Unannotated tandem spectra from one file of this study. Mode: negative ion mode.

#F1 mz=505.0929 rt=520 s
202.0788=6,505.0932=100

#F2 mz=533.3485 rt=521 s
533.3484=100

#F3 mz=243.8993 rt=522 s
61.9884=83,243.8994=100

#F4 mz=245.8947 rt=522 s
243.8993=100,245.8947=42

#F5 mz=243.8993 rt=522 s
61.9884=100,197.9065=16,243.8992=24

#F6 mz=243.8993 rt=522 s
61.9885=79,197.9064=30,243.8994=100

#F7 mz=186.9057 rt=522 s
186.9058=100

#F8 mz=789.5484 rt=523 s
789.5484=100

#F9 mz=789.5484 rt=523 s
87.7288=5,202.0788=5,789.5484=100

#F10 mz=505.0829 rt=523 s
202.0788=6,407.0897=4,433.1012=3,435.0793=4,460.0891=2,461.0968=6,463.0773=3,489.0515=3,505.0855=100

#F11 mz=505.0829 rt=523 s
202.0788=6,407.0904=5,433.1042=3,435.0802=4,461.0984=7,463.0789=3,505.0865=100

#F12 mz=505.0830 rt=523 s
56.1213=4,202.0788=4,505.0864=100

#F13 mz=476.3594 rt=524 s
61.9884=82,413.3633=100

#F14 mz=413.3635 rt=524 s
72.9931=28,413.3634=100

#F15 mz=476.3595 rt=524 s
61.9885=100,72.9932=9,202.0788=9,413.3640=33

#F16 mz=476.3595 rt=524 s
61.9884=100,413.3637=41

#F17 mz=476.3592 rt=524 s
61.9884=81,202.0788=24,413.3635=100

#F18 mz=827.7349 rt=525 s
827.7349=100

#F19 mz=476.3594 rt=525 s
61.9884=80,202.0788=29,413.3635=100

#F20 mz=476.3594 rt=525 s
61.9884=92,413.3632=100

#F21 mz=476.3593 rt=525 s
61.9884=100,72.9930=8,202.0788=3,413.3632=44

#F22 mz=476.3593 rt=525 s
61.9885=100,202.0788=21,413.3637=43

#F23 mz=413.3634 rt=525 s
413.3634=100

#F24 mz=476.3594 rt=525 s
61.9885=89,72.9932=6,202.0788=30,275.1660=5,276.1686=6,413.3638=100

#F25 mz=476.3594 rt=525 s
61.9884=86,413.3635=100

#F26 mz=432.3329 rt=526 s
61.9884=100,202.0788=13

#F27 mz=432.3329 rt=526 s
432.3329=100

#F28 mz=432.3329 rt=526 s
61.9884=100,202.0788=17

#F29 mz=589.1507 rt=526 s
589.1507=100

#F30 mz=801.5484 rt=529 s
801.5484=100

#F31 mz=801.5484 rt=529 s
202.0788=9,801.5484=100

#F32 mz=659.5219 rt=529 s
659.5219=100

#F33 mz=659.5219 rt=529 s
202.0788=27,659.5224=100

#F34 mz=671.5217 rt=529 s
671.5218=100

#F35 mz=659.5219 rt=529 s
202.0788=26,659.5224=100

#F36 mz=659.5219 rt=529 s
202.0788=24,659.5220=100

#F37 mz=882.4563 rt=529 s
152.9961=100,813.3870=41,882.4572=63

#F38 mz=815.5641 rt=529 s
815.5648=100

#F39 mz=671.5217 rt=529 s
255.2329=100,391.2251=47

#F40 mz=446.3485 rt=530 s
446.3486=100

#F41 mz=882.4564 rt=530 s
882.4564=100

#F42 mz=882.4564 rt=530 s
98.0522=5,152.9961=34,379.1426=4,433.2364=5,637.3030=2,813.3871=19,814.3903=2,882.4578=100

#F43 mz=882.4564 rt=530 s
98.0522=5,152.9960=38,813.3869=19,882.4573=100

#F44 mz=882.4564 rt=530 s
98.0522=5,152.9961=33,433.2363=5,813.3869=21,882.4575=100

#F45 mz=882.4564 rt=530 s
152.9961=36,813.3866=21,882.4573=100

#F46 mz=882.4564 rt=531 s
98.0522=5,152.9961=35,202.0788=3,379.1430=3,433.2361=5,637.3030=3,813.3871=21,814.3896=3,882.4575=100

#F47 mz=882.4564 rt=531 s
98.0522=5,152.9961=39,813.3870=20,882.4576=100

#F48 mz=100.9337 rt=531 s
99.9258=100,100.9337=18,100.9460=17

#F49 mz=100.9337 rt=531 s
99.9258=100,100.9259=34

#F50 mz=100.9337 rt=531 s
99.9258=100,100.9259=39,100.9337=71,100.9462=42

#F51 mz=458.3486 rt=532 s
61.9884=100,202.0788=13
